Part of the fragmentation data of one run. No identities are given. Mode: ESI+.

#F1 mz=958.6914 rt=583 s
81.0299 ... 3;
87.0427 ... 2;
99.0787 ... 4;
115.0736 ... 3;
117.0896 ... 25;
157.1218 ... 6;
175.1328 ... 21;
215.1405 ... 3;
233.1764 ... 5;
234.1796 ... 3;
244.1649 ... 3;
291.2161 ... 3;
313.1946 ... 3;
371.2397 ... 3;
389.2563 ... 3;
447.2935 ... 4;
448.2907 ... 3;
505.3351 ... 4;
563.3777 ... 3;
621.4175 ... 4;
661.4449 ... 3;
679.4605 ... 2;
737.5033 ... 3;
795.5450 ... 3;
796.5605 ... 3;
911.6273 ... 3;
912.6304 ... 3;
955.7082 ... 13;
956.2190 ... 13;
956.7208 ... 8;
957.1735 ... 9;
958.6892 ... 100

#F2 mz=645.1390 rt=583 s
81.0292 ... 31;
117.0902 ... 100;
175.1332 ... 65;
186.1238 ... 88;
215.1449 ... 44;
233.1745 ... 42;
244.1662 ... 31;
247.8301 ... 37;
267.1781 ... 28;
273.1893 ... 20;
291.2169 ... 28;
302.2057 ... 19;
305.8707 ... 17;
389.2540 ... 24;
429.2835 ... 22;
447.2898 ... 14;
505.3359 ... 15;
563.3756 ... 18;
640.7933 ... 19

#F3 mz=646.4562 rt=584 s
81.0296 ... 42;
99.0792 ... 14;
117.0899 ... 100;
157.1002 ... 14;
175.1312 ... 52;
186.1259 ... 62;
215.1452 ... 54;
233.1759 ... 37;
244.1665 ... 41;
247.8303 ... 34;
267.1773 ... 25;
273.1853 ... 30;
286.8579 ... 12;
291.2167 ... 18;
302.2108 ... 27;
337.1040 ... 27;
640.7802 ... 14;
641.1111 ... 14;
641.4464 ... 13;
646.4551 ... 40

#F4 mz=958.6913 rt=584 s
81.0291 ... 7;
87.0433 ... 5;
117.0896 ... 23;
175.1322 ... 13;
186.1225 ... 6;
233.1741 ... 11;
255.1584 ... 4;
291.2159 ... 6;
313.1966 ... 5;
331.2159 ... 3;
371.2399 ... 3;
389.2534 ... 6;
429.2746 ... 4;
447.2975 ... 4;
505.3376 ... 5;
563.3799 ... 3;
621.4189 ... 5;
677.4556 ... 3;
679.4636 ... 6;
737.5099 ... 6;
795.5385 ... 5;
796.5378 ... 3;
835.5706 ... 3;
853.5952 ... 3;
854.5977 ... 4;
911.6309 ... 4;
949.6746 ... 4;
950.1816 ... 3;
955.1962 ... 3;
955.7051 ... 10;
956.2138 ... 12;
956.7192 ... 7;
957.1907 ... 9;
958.6918 ... 100

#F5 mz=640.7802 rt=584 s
81.0299 ... 45;
87.0424 ... 10;
99.0812 ... 9;
101.0938 ... 15;
115.0766 ... 9;
117.0888 ... 100;
175.1312 ... 61;
186.1225 ... 28;
215.1422 ... 29;
228.8182 ... 9;
233.1757 ... 37;
244.1604 ... 22;
247.8310 ... 39;
267.1785 ... 21;
273.1856 ... 29;
286.8609 ... 9;
291.2164 ... 11;
305.8711 ... 12;
313.1992 ... 11;
389.2530 ... 13;
438.2854 ... 11;
447.3009 ... 15;
467.2998 ... 13;
496.3208 ... 9;
545.3641 ... 9;
563.3701 ... 12;
638.0990 ... 35;
638.4246 ... 36;
638.7604 ... 33;
639.0964 ... 15

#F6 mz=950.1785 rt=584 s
81.0299 ... 9;
87.0445 ... 8;
101.0949 ... 13;
115.0747 ... 13;
117.0900 ... 100;
118.0946 ... 10;
175.1317 ... 95;
176.1361 ... 9;
186.1223 ... 33;
215.1451 ... 33;
233.1746 ... 40;
234.1746 ... 9;
244.1644 ... 35;
270.7103 ... 7;
273.1885 ... 25;
291.2128 ... 18;
302.2079 ... 21;
302.7068 ... 7;
313.1987 ... 7;
331.2272 ... 19;
349.2595 ... 11;
360.2514 ... 11;
389.2544 ... 7;
407.3005 ... 7;
445.2803 ... 7;
447.2935 ... 12;
563.3741 ... 9;
621.4219 ... 8;
737.5027 ... 8;
853.5807 ... 7;
923.1409 ... 8;
945.6414 ... 44;
946.1446 ... 87;
946.6457 ... 62;
947.1484 ... 23;
947.6524 ... 12

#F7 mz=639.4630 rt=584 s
81.0299 ... 54;
101.0964 ... 11;
115.0705 ... 10;
117.0898 ... 100;
157.1037 ... 13;
175.1329 ... 51;
186.1233 ... 42;
215.1454 ... 29;
228.8157 ... 9;
233.1764 ... 28;
244.1665 ... 27;
247.8308 ... 13;
248.1602 ... 9;
255.1596 ... 11;
267.1786 ... 11;
291.2134 ... 13;
302.2060 ... 18;
305.8741 ... 11;
313.1958 ... 16;
380.2446 ... 15;
389.2527 ... 17;
447.2972 ... 13;
467.3051 ... 11;
637.1928 ... 14;
637.4276 ... 10

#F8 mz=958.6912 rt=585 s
81.0292 ... 4;
99.0790 ... 3;
115.0725 ... 2;
117.0894 ... 14;
157.1027 ... 2;
175.1336 ... 11;
186.1236 ... 2;
215.1463 ... 2;
233.1740 ... 6;
273.1829 ... 2;
291.2154 ... 3;
302.2166 ... 2;
313.1968 ... 3;
331.2206 ... 2;
389.2536 ... 4;
447.2928 ... 3;
505.3324 ... 2;
563.3755 ... 2;
621.4195 ... 3;
679.4595 ... 3;
737.5054 ... 4;
738.5208 ... 2;
795.5403 ... 3;
853.5875 ... 3;
911.6233 ... 3;
912.6207 ... 2;
949.6718 ... 2;
950.1823 ... 2;
955.7112 ... 13;
956.2166 ... 11;
956.7207 ... 7;
957.1834 ... 8;
958.6937 ... 100

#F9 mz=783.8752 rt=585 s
87.0430 ... 9;
99.0793 ... 7;
115.0763 ... 4;
117.0888 ... 5;
157.1192 ... 3;
175.1334 ... 3;
186.1234 ... 5;
233.1724 ... 5;
273.1845 ... 3;
325.2226 ... 4;
344.9076 ... 4;
409.2646 ... 6;
447.2945 ... 5;
467.7994 ... 3;
496.3271 ... 4;
505.3464 ... 4;
554.3748 ... 5;
554.8719 ... 3;
583.3817 ... 3;
621.4180 ... 4;
641.4484 ... 4;
679.4568 ... 6;
719.4774 ... 3;
737.5057 ... 6;
738.5085 ... 3;
776.8613 ... 3;
780.2372 ... 3;
780.5681 ... 4;
781.1979 ... 7;
781.5305 ... 5;
781.5723 ... 6;
781.8859 ... 17;
782.2261 ... 27;
783.8763 ... 100

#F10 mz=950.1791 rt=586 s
81.0282 ... 10;
87.0424 ... 11;
99.0792 ... 13;
101.0952 ... 17;
115.0745 ... 24;
117.0901 ... 100;
118.0920 ... 7;
157.1167 ... 11;
175.1328 ... 81;
176.1346 ... 11;
186.1234 ... 24;
215.1468 ... 24;
233.1747 ... 71;
244.1643 ... 36;
273.1888 ... 43;
291.2149 ... 21;
302.2076 ... 35;
331.2291 ... 19;
349.2549 ... 7;
389.2572 ... 9;
407.2945 ... 13;
429.2872 ... 8;
447.3011 ... 11;
505.3335 ... 10;
563.3928 ... 9;
621.4216 ... 10;
679.4620 ... 12;
737.4995 ... 12;
795.5417 ... 7;
853.5881 ... 13;
945.6442 ... 25;
946.1470 ... 57;
946.6470 ... 49;
947.1490 ... 22;
947.6419 ... 15;
950.1797 ... 8

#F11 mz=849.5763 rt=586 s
81.0296 ... 3;
87.0407 ... 9;
99.0813 ... 8;
101.0910 ... 5;
115.0742 ... 3;
117.0875 ... 3;
157.1208 ... 11;
158.1268 ... 2;
215.1653 ... 7;
233.1732 ... 5;
235.1621 ... 3;
291.2175 ... 3;
295.1763 ... 2;
363.9196 ... 2;
372.2333 ... 3;
429.2823 ... 5;
465.3451 ... 3;
545.3723 ... 3;
603.4035 ... 3;
759.5228 ... 2;
798.0727 ... 4;
805.5253 ... 4;
826.5690 ... 7;
827.0774 ... 3;
827.5681 ... 4;
829.0564 ... 3;
845.0574 ... 3;
845.5950 ... 6;
845.6614 ... 4;
846.0712 ... 5;
846.5933 ... 5;
846.6575 ... 3;
847.1031 ... 33;
847.2428 ... 5;
847.6043 ... 33;
849.5749 ... 100

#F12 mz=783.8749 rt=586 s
81.0296 ... 5;
87.0433 ... 12;
99.0787 ... 6;
175.1324 ... 9;
322.1998 ... 5;
429.2817 ... 5;
438.2888 ... 4;
447.2902 ... 5;
467.3085 ... 10;
496.8381 ... 6;
505.3347 ... 9;
525.3548 ... 4;
525.8681 ... 5;
554.3736 ... 6;
563.3821 ... 5;
679.4637 ... 9;
680.4581 ... 4;
737.5095 ... 4;
780.5715 ... 6;
780.9020 ... 7;
781.2000 ... 8;
781.5016 ... 7;
781.8885 ... 20;
782.2250 ... 29;
783.8735 ... 100

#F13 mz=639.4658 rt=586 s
81.0295 ... 48;
99.0770 ... 15;
101.0945 ... 30;
115.0745 ... 9;
117.0904 ... 100;
157.1237 ... 10;
175.1343 ... 52;
186.1233 ... 44;
215.1454 ... 37;
233.1746 ... 40;
244.1653 ... 50;
247.8285 ... 16;
248.1654 ... 15;
267.1753 ... 13;
273.1867 ... 21;
291.2184 ... 13;
302.2081 ... 14;
302.7092 ... 9;
313.1991 ... 13;
331.2260 ... 12;
349.2576 ... 10;
371.2385 ... 10;
389.2503 ... 18;
429.2806 ... 10;
438.2885 ... 9;
447.2887 ... 11;
467.3027 ... 16;
496.3322 ... 11;
505.3346 ... 10;
621.4117 ... 11

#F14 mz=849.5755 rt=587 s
81.0313 ... 2;
87.0438 ... 2;
99.0799 ... 8;
101.0934 ... 2;
117.0897 ... 3;
157.1195 ... 9;
177.1158 ... 2;
215.1611 ... 4;
233.1790 ... 2;
235.1595 ... 8;
257.0545 ... 2;
293.1976 ... 2;
387.2399 ... 2;
503.3259 ... 2;
506.3303 ... 2;
644.4399 ... 2;
678.5162 ... 3;
805.5359 ... 4;
806.5273 ... 2;
826.5741 ... 12;
827.0830 ... 6;
827.3686 ... 2;
827.5776 ... 3;
828.0776 ... 3;
828.5554 ... 2;
835.5858 ... 2;
845.0828 ... 3;
845.5891 ... 5;
846.0762 ... 3;
846.5708 ... 3;
846.9291 ... 4;
847.0998 ... 40;
847.1741 ... 2;
847.4872 ... 3;
847.5922 ... 33;
849.5753 ... 100

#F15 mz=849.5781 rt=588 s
81.0311 ... 6;
87.0417 ... 3;
99.0791 ... 6;
101.0963 ... 5;
117.0944 ... 2;
157.1189 ... 7;
177.1180 ... 2;
206.1413 ... 6;
215.1631 ... 5;
233.1762 ... 3;
235.1578 ... 2;
255.1644 ... 2;
264.1847 ... 2;
291.2207 ... 2;
293.2014 ... 5;
371.2362 ... 4;
372.2527 ... 2;
429.2825 ... 2;
445.2761 ... 2;
487.3306 ... 2;
545.3624 ... 2;
585.4141 ... 2;
661.4396 ... 3;
805.5265 ... 3;
826.5706 ... 4;
827.0767 ... 8;
845.6187 ... 6;
846.0833 ... 4;
846.1509 ... 2;
846.5839 ... 4;
847.0145 ... 2;
847.1013 ... 22;
847.4587 ... 2;
847.5975 ... 37;
847.8041 ... 2;
849.5762 ... 100

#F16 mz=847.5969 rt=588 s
81.0295 ... 6;
87.0426 ... 10;
99.0785 ... 18;
115.0767 ... 7;
117.0912 ... 6;
157.1212 ... 41;
158.1262 ... 6;
175.1344 ... 10;
206.1419 ... 7;
234.1785 ... 7;
235.1647 ... 11;
255.1529 ... 6;
264.1812 ... 11;
293.2013 ... 6;
353.2241 ... 8;
365.1375 ... 6;
371.2367 ... 7;
372.2434 ... 6;
679.4695 ... 6;
797.5590 ... 9;
806.0616 ... 11;
826.5651 ... 27;
827.0621 ... 20;
827.5722 ... 8;
828.5779 ... 12;
843.5704 ... 19;
843.6603 ... 7;
843.9226 ... 7;
844.0608 ... 38;
844.5829 ... 44;
844.7743 ... 5;
845.0762 ... 54;
845.2295 ... 6;
845.5867 ... 31;
847.5967 ... 100

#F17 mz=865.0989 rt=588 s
81.0287 ... 3;
87.0431 ... 3;
99.0790 ... 4;
115.0735 ... 3;
117.0896 ... 1;
157.1208 ... 10;
175.1340 ... 4;
177.1146 ... 2;
206.1424 ... 4;
229.1415 ... 2;
233.1698 ... 1;
244.1684 ... 1;
264.1783 ... 2;
293.2060 ... 1;
313.1971 ... 1;
322.2279 ... 2;
331.2331 ... 1;
351.2375 ... 1;
371.2397 ... 2;
680.4601 ... 1;
719.4954 ... 2;
841.5780 ... 2;
843.5967 ... 1;
844.0662 ... 1;
855.6071 ... 1;
860.6362 ... 2;
860.9102 ... 2;
861.2424 ... 2;
861.6169 ... 2;
862.0329 ... 1;
862.1204 ... 16;
862.6169 ... 17;
863.1210 ... 15;
865.1012 ... 100

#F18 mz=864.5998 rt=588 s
81.0321 ... 1;
87.0433 ... 1;
99.0786 ... 3;
101.0939 ... 2;
117.0886 ... 3;
157.1210 ... 6;
158.1231 ... 4;
177.1154 ... 2;
217.1767 ... 1;
235.1610 ... 2;
255.1587 ... 1;
255.2286 ... 1;
264.1870 ... 1;
291.2018 ... 1;
293.7042 ... 2;
331.2193 ... 2;
353.2305 ... 1;
371.2397 ... 2;
777.5386 ... 1;
786.5566 ... 1;
795.5848 ... 1;
854.1154 ... 1;
860.4250 ... 1;
860.5852 ... 5;
860.8860 ... 1;
860.9518 ... 1;
861.1412 ... 2;
861.2523 ... 2;
861.5882 ... 2;
861.6694 ... 2;
862.0137 ... 1;
862.1293 ... 23;
862.6266 ... 29;
862.7200 ... 1;
864.5978 ... 100

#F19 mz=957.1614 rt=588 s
87.0425 ... 62;
99.0793 ... 15;
115.0734 ... 24;
117.0909 ... 72;
157.1189 ... 15;
175.1330 ... 48;
215.1456 ... 16;
233.1744 ... 29;
244.1671 ... 27;
255.1593 ... 14;
273.1903 ... 17;
291.2162 ... 13;
313.1994 ... 16;
371.2400 ... 21;
389.2535 ... 21;
447.2948 ... 29;
505.3381 ... 28;
563.3766 ... 34;
621.4191 ... 30;
622.4236 ... 18;
679.4578 ... 47;
680.4602 ... 16;
737.5078 ... 43;
738.5078 ... 13;
795.5450 ... 41;
853.5970 ... 23;
911.6364 ... 30;
912.6143 ... 13;
936.6390 ... 25;
937.1415 ... 33;
937.6301 ... 23;
954.6860 ... 16;
955.1826 ... 24;
957.1656 ... 100

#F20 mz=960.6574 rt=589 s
87.0424 ... 3;
99.0782 ... 1;
115.0763 ... 1;
117.0902 ... 3;
175.1306 ... 2;
186.1220 ... 1;
203.1277 ... 1;
233.1739 ... 1;
244.1650 ... 1;
291.2165 ... 1;
389.2535 ... 1;
445.2785 ... 1;
447.3027 ... 1;
505.3353 ... 1;
563.3784 ... 1;
621.4169 ... 2;
622.4182 ... 1;
679.4672 ... 1;
737.5035 ... 1;
795.5424 ... 1;
796.5525 ... 1;
853.5847 ... 1;
911.6335 ... 1;
936.6341 ... 1;
937.1423 ... 2;
937.6385 ... 1;
950.1969 ... 1;
950.6823 ... 1;
956.2216 ... 1;
956.7112 ... 1;
957.1662 ... 7;
957.2751 ... 1;
957.6658 ... 8;
958.1887 ... 22;
958.6909 ... 20;
960.6653 ... 100

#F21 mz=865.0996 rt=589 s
81.0293 ... 3;
87.0421 ... 1;
99.0814 ... 2;
115.0764 ... 1;
117.0908 ... 1;
157.1210 ... 6;
175.1290 ... 1;
177.1183 ... 1;
206.1381 ... 1;
215.1656 ... 1;
216.1675 ... 2;
291.2192 ... 1;
371.2349 ... 1;
372.2448 ... 1;
487.3362 ... 1;
544.0040 ... 1;
759.5154 ... 1;
777.5128 ... 1;
786.0502 ... 1;
786.5317 ... 1;
841.5816 ... 1;
843.5807 ... 1;
844.0804 ... 2;
856.7843 ... 1;
860.9251 ... 2;
861.2526 ... 1;
861.5872 ... 1;
862.1265 ... 25;
862.6221 ... 16;
863.0556 ... 1;
863.1236 ... 9;
865.1007 ... 100

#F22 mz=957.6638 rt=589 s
81.0299 ... 11;
87.0424 ... 66;
99.0779 ... 11;
101.0945 ... 12;
117.0903 ... 46;
175.1325 ... 26;
186.1243 ... 11;
233.1732 ... 27;
255.1558 ... 10;
273.1831 ... 8;
331.2231 ... 11;
429.2862 ... 8;
447.2937 ... 18;
503.3204 ... 9;
505.3375 ... 14;
563.3754 ... 19;
603.4122 ... 9;
621.4214 ... 25;
679.4563 ... 19;
737.5038 ... 22;
795.5444 ... 25;
796.5458 ... 8;
853.5844 ... 14;
854.5932 ... 9;
911.6210 ... 8;
936.6400 ... 24;
937.1391 ... 48;
937.6422 ... 19;
938.1439 ... 10;
938.6442 ... 9;
949.6730 ... 11;
954.6782 ... 18;
955.1959 ... 15;
955.7030 ... 31;
957.6622 ... 100

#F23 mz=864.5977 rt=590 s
81.0300 ... 2;
99.0774 ... 2;
101.0488 ... 1;
117.0898 ... 1;
157.1206 ... 6;
206.1404 ... 1;
215.1642 ... 2;
233.1708 ... 1;
235.1533 ... 1;
264.1824 ... 2;
295.1900 ... 1;
322.7210 ... 1;
545.3619 ... 1;
679.4667 ... 1;
783.8752 ... 1;
817.5655 ... 1;
843.5670 ... 1;
844.0630 ... 1;
844.5793 ... 1;
860.5084 ... 1;
860.5882 ... 1;
860.6356 ... 1;
860.9081 ... 3;
861.2549 ... 1;
861.5991 ... 2;
861.9353 ... 2;
862.0331 ... 1;
862.1207 ... 18;
862.6240 ... 19;
864.5983 ... 100

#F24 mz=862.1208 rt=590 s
81.0256 ... 5;
99.0793 ... 17;
115.0733 ... 4;
117.0916 ... 10;
157.1217 ... 24;
158.1257 ... 6;
175.1302 ... 5;
206.1404 ... 10;
215.1625 ... 10;
233.1839 ... 8;
235.1597 ... 6;
293.2092 ... 6;
353.2326 ... 5;
371.2533 ... 7;
389.2629 ... 5;
429.2818 ... 6;
487.3284 ... 8;
719.4973 ... 5;
844.0747 ... 6;
853.5778 ... 6;
858.5948 ... 5;
859.0641 ... 5;
859.2621 ... 10;
859.6193 ... 8;
860.1443 ... 21;
860.2652 ... 6;
860.3505 ... 6;
860.5789 ... 26;
862.1218 ... 100

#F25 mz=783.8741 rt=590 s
87.0420 ... 5;
99.0795 ... 6;
117.0899 ... 6;
175.1305 ... 3;
233.1733 ... 4;
244.1630 ... 2;
255.2276 ... 2;
302.2084 ... 2;
305.8694 ... 3;
363.9105 ... 5;
389.2535 ... 4;
409.2695 ... 3;
438.2855 ... 6;
447.2882 ... 3;
467.3150 ... 4;
496.3297 ... 3;
505.3286 ... 4;
525.3441 ... 3;
525.8483 ... 3;
583.3900 ... 3;
583.8939 ... 4;
622.4214 ... 3;
679.4639 ... 5;
680.4584 ... 3;
737.5010 ... 8;
738.5019 ... 3;
781.8897 ... 22;
782.2240 ... 24;
783.8754 ... 100

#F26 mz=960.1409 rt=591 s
81.0299 ... 1;
87.0427 ... 10;
99.0780 ... 2;
117.0903 ... 4;
157.1208 ... 2;
175.1322 ... 4;
186.1259 ... 1;
203.1270 ... 2;
215.1418 ... 1;
233.1741 ... 3;
273.1867 ... 1;
389.2558 ... 2;
429.2784 ... 1;
447.2920 ... 2;
505.3331 ... 1;
563.3775 ... 3;
621.4170 ... 2;
679.4603 ... 2;
737.5082 ... 2;
795.5435 ... 3;
853.5862 ... 3;
936.6383 ... 6;
937.1356 ... 7;
937.6425 ... 5;
938.1428 ... 2;
949.6694 ... 1;
955.6986 ... 2;
956.2091 ... 3;
956.7155 ... 3;
957.0372 ... 1;
957.1654 ... 32;
957.5029 ... 1;
957.6678 ... 35;
958.1805 ... 45;
958.3529 ... 1;
960.1425 ... 100

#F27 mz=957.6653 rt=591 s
81.0298 ... 6;
87.0426 ... 42;
99.0766 ... 9;
115.0754 ... 6;
117.0898 ... 25;
145.0844 ... 5;
175.1309 ... 12;
186.1233 ... 6;
203.1259 ... 7;
233.1755 ... 7;
255.1593 ... 5;
313.1960 ... 6;
331.2114 ... 6;
389.2476 ... 7;
447.2925 ... 9;
505.3333 ... 7;
563.3748 ... 12;
591.3697 ... 5;
621.4204 ... 12;
622.4315 ... 5;
679.4619 ... 8;
737.5029 ... 13;
738.5015 ... 6;
795.5464 ... 9;
796.5504 ... 6;
853.5891 ... 13;
911.6348 ... 9;
936.6387 ... 28;
937.1389 ... 22;
937.6379 ... 19;
938.1409 ... 6;
954.6902 ... 15;
955.1847 ... 18;
955.6859 ... 12;
957.6678 ... 100

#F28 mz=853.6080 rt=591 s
81.0301 ... 9;
99.0785 ... 32;
100.0858 ... 5;
101.0951 ... 13;
115.0740 ... 5;
117.0904 ... 12;
157.1209 ... 65;
158.1241 ... 7;
175.1353 ... 11;
204.1645 ... 7;
206.1402 ... 33;
215.1608 ... 15;
233.1758 ... 9;
235.1570 ... 15;
261.7061 ... 8;
264.1810 ... 32;
273.2067 ... 7;
291.2158 ... 11;
293.2019 ... 12;
293.7062 ... 7;
322.1781 ... 6;
322.2255 ... 6;
331.2486 ... 11;
371.2329 ... 5;
429.2818 ... 5;
496.3436 ... 5;
527.3581 ... 8;
545.3619 ... 5;
585.4051 ... 5;
661.4470 ... 5;
827.0786 ... 10;
849.5726 ... 58;
850.0759 ... 100;
850.5781 ... 63;
851.0834 ... 13;
851.5493 ... 24

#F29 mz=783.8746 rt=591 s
81.0291 ... 3;
117.0929 ... 6;
157.1225 ... 3;
175.1312 ... 4;
233.1747 ... 5;
244.1671 ... 3;
273.1862 ... 3;
291.2129 ... 4;
325.2177 ... 3;
409.2757 ... 3;
438.2878 ... 4;
447.2934 ... 7;
467.3009 ... 3;
496.3228 ... 3;
496.8340 ... 3;
505.3321 ... 4;
525.8557 ... 3;
554.3765 ... 3;
583.3954 ... 4;
621.4175 ... 4;
679.4560 ... 5;
680.4683 ... 3;
737.4988 ... 6;
781.5316 ... 3;
781.8838 ... 15;
782.2258 ... 20;
783.8744 ... 100

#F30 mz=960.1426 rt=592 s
81.0297 ... 2;
87.0428 ... 8;
99.0790 ... 1;
101.0945 ... 2;
117.0897 ... 4;
157.1214 ... 1;
175.1321 ... 3;
203.1281 ... 3;
233.1759 ... 2;
273.1855 ... 1;
287.1854 ... 1;
389.2766 ... 1;
447.2958 ... 1;
505.3387 ... 2;
563.3764 ... 4;
621.4216 ... 2;
622.4230 ... 1;
679.4568 ... 3;
737.5045 ... 1;
795.5452 ... 2;
853.5859 ... 2;
907.6181 ... 2;
908.1227 ... 1;
912.6384 ... 1;
936.6324 ... 5;
937.1455 ... 6;
937.6479 ... 4;
955.6929 ... 2;
956.2042 ... 3;
956.7267 ... 1;
957.1644 ... 25;
957.6657 ... 33;
958.0150 ... 1;
958.0556 ... 1;
958.1832 ... 37;
960.1440 ... 100

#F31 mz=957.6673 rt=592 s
87.0429 ... 44;
99.0792 ... 5;
101.0968 ... 5;
115.0758 ... 3;
117.0899 ... 12;
145.0872 ... 5;
175.1316 ... 12;
203.1274 ... 16;
233.1746 ... 9;
255.1562 ... 3;
261.1665 ... 6;
389.2525 ... 6;
447.2898 ... 4;
505.3294 ... 7;
533.3329 ... 4;
563.3785 ... 11;
621.4209 ... 6;
622.4266 ... 5;
679.4645 ... 12;
737.5063 ... 8;
738.5086 ... 4;
795.5425 ... 8;
823.5405 ... 4;
853.5922 ... 7;
907.6254 ... 5;
936.6489 ... 21;
937.1386 ... 30;
937.6500 ... 13;
938.1499 ... 4;
954.6913 ... 19;
955.1839 ... 14;
955.7062 ... 19;
957.6674 ... 100

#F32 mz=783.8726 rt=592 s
81.0296 ... 3;
99.0817 ... 3;
101.0934 ... 2;
117.0893 ... 6;
233.1729 ... 3;
267.1703 ... 3;
273.1811 ... 3;
313.1988 ... 3;
325.2193 ... 3;
351.2257 ... 2;
389.2548 ... 4;
409.2665 ... 4;
447.2943 ... 5;
467.3076 ... 5;
467.8139 ... 4;
496.3321 ... 6;
505.3323 ... 3;
525.3575 ... 3;
554.3679 ... 3;
554.8763 ... 4;
563.3747 ... 3;
583.8901 ... 3;
621.4171 ... 5;
679.4600 ... 3;
737.5108 ... 4;
781.2330 ... 3;
781.8864 ... 16;
782.2218 ... 18;
783.8758 ... 100

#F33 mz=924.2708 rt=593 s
149.0446 ... 9;
167.0557 ... 7;
223.0635 ... 23;
225.0434 ... 23;
226.0485 ... 6;
239.0934 ... 6;
267.0026 ... 7;
281.0482 ... 10;
285.0083 ... 29;
287.0087 ... 9;
297.0815 ... 11;
299.0606 ... 46;
300.0653 ... 12;
301.0603 ... 8;
341.0163 ... 7;
355.0695 ... 96;
356.0714 ... 23;
357.0674 ... 15;
359.0287 ... 35;
360.0290 ... 13;
361.0269 ... 9;
371.0995 ... 100;
372.1007 ... 39;
373.0963 ... 20;
374.0961 ... 7;
429.0863 ... 35;
430.0885 ... 12;
431.0877 ... 8;
445.1189 ... 51;
446.1233 ... 15;
447.1185 ... 17;
519.1392 ... 7;
889.2354 ... 11;
891.2354 ... 7;
922.0073 ... 43;
924.2713 ... 22

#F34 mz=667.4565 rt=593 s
81.0291 ... 6;
99.0791 ... 3;
101.0961 ... 3;
117.0896 ... 7;
157.0992 ... 4;
175.1335 ... 7;
186.1272 ... 4;
215.1432 ... 8;
233.1771 ... 7;
244.1664 ... 5;
247.8272 ... 3;
273.1868 ... 4;
305.8715 ... 4;
325.8896 ... 3;
381.3853 ... 3;
383.4075 ... 3;
389.2490 ... 5;
429.2874 ... 3;
647.6398 ... 7;
664.4578 ... 4;
665.1363 ... 3;
665.3517 ... 4;
665.4646 ... 3;
665.6471 ... 4;
665.8070 ... 5;
667.4569 ... 100

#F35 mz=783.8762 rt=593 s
81.0300 ... 3;
87.0418 ... 2;
117.0906 ... 8;
157.1194 ... 4;
175.1325 ... 4;
186.1221 ... 3;
247.8298 ... 2;
305.8755 ... 3;
325.2220 ... 3;
380.2474 ... 3;
383.2582 ... 3;
389.2452 ... 2;
409.2697 ... 4;
438.2857 ... 4;
447.2927 ... 4;
467.3122 ... 3;
467.8083 ... 2;
496.3341 ... 4;
505.3340 ... 3;
525.3494 ... 5;
612.4169 ... 3;
621.4161 ... 3;
679.4551 ... 5;
737.5126 ... 3;
780.5673 ... 3;
781.5499 ... 4;
781.8923 ... 10;
782.2191 ... 24;
783.8757 ... 100

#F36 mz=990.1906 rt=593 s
87.0792 ... 1;
99.0807 ... 2;
101.0981 ... 2;
117.0888 ... 4;
157.1004 ... 1;
157.1218 ... 1;
173.1136 ... 1;
175.1324 ... 2;
176.1345 ... 1;
186.1285 ... 2;
233.1763 ... 1;
291.2113 ... 1;
313.1982 ... 1;
389.2548 ... 2;
485.2908 ... 1;
679.4557 ... 1;
853.5930 ... 2;
854.5917 ... 1;
902.6343 ... 1;
929.2145 ... 1;
960.1389 ... 2;
960.6694 ... 2;
961.1688 ... 3;
986.2138 ... 2;
986.6034 ... 1;
986.6976 ... 4;
987.1284 ... 1;
987.2131 ... 19;
987.4500 ... 1;
987.6099 ... 1;
987.7164 ... 16;
988.0225 ... 1;
988.2207 ... 14;
988.4673 ... 2;
988.6866 ... 25;
990.1959 ... 100

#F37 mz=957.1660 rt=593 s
81.0311 ... 5;
87.0425 ... 57;
99.0779 ... 6;
117.0891 ... 17;
145.0839 ... 6;
157.1226 ... 6;
175.1334 ... 14;
203.1249 ... 6;
233.1746 ... 6;
313.1957 ... 5;
389.2554 ... 5;
429.2838 ... 5;
447.2865 ... 7;
448.3026 ... 5;
475.2834 ... 4;
505.3343 ... 6;
563.3810 ... 7;
603.4069 ... 4;
621.4230 ... 9;
622.4370 ... 5;
649.4143 ... 6;
679.4592 ... 6;
737.5099 ... 5;
795.5486 ... 11;
853.5836 ... 7;
936.6395 ... 28;
937.1348 ... 22;
937.6450 ... 17;
938.1399 ... 6;
952.6764 ... 5;
953.1425 ... 7;
953.6781 ... 9;
954.6899 ... 20;
955.1941 ... 18;
955.6418 ... 5;
957.1685 ... 100

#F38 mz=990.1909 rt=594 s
81.0284 ... 1;
99.0807 ... 1;
115.0701 ... 1;
117.0898 ... 7;
175.1313 ... 4;
233.1745 ... 2;
273.7031 ... 1;
313.1930 ... 1;
371.2381 ... 1;
387.2296 ... 1;
389.2457 ... 1;
429.2815 ... 1;
465.3309 ... 1;
603.4081 ... 1;
621.4223 ... 1;
795.5453 ... 1;
808.5662 ... 1;
836.5663 ... 1;
911.6263 ... 1;
929.2437 ... 1;
930.2289 ... 1;
960.1366 ... 1;
960.6757 ... 1;
967.6429 ... 1;
980.2099 ... 1;
982.3421 ... 1;
985.7407 ... 1;
986.2058 ... 4;
986.5264 ... 1;
986.7051 ... 4;
987.2080 ... 20;
987.7124 ... 17;
988.2162 ... 13;
988.4248 ... 1;
988.6812 ... 22;
990.1890 ... 100

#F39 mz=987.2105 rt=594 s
81.0280 ... 7;
87.0402 ... 4;
99.0789 ... 7;
101.0955 ... 11;
117.0898 ... 46;
133.0863 ... 5;
157.1210 ... 5;
175.1324 ... 43;
233.1738 ... 17;
287.1931 ... 6;
291.2196 ... 8;
302.2049 ... 5;
371.2399 ... 7;
389.2598 ... 13;
430.2800 ... 4;
447.2919 ... 7;
506.3343 ... 4;
603.4118 ... 8;
677.4410 ... 5;
679.4605 ... 9;
701.0317 ... 4;
737.5075 ... 5;
795.5413 ... 4;
864.6173 ... 5;
894.6136 ... 5;
960.6783 ... 6;
983.6444 ... 6;
984.7261 ... 15;
985.2324 ... 25;
985.3313 ... 5;
987.2096 ... 100

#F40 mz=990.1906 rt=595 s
81.0298 ... 2;
115.0770 ... 1;
117.0901 ... 4;
157.0988 ... 1;
175.1311 ... 3;
176.1386 ... 1;
215.1458 ... 1;
233.1769 ... 1;
255.1582 ... 1;
291.2182 ... 1;
313.1922 ... 1;
331.2065 ... 1;
389.2476 ... 1;
429.2841 ... 1;
447.2847 ... 1;
475.3031 ... 1;
506.3289 ... 1;
677.4484 ... 1;
679.4532 ... 1;
737.5074 ... 1;
795.5627 ... 1;
961.1698 ... 1;
978.6837 ... 1;
979.1996 ... 1;
985.7294 ... 1;
986.1869 ... 1;
986.2540 ... 1;
986.7015 ... 4;
987.2075 ... 17;
987.5829 ... 1;
987.7116 ... 17;
988.0847 ... 1;
988.2115 ... 12;
988.4354 ... 1;
988.6860 ... 18;
990.1885 ... 100

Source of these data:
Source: Homo sapiens
Mass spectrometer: maXis
Sample: material: feces
Study: Danone fermentation study
Accession: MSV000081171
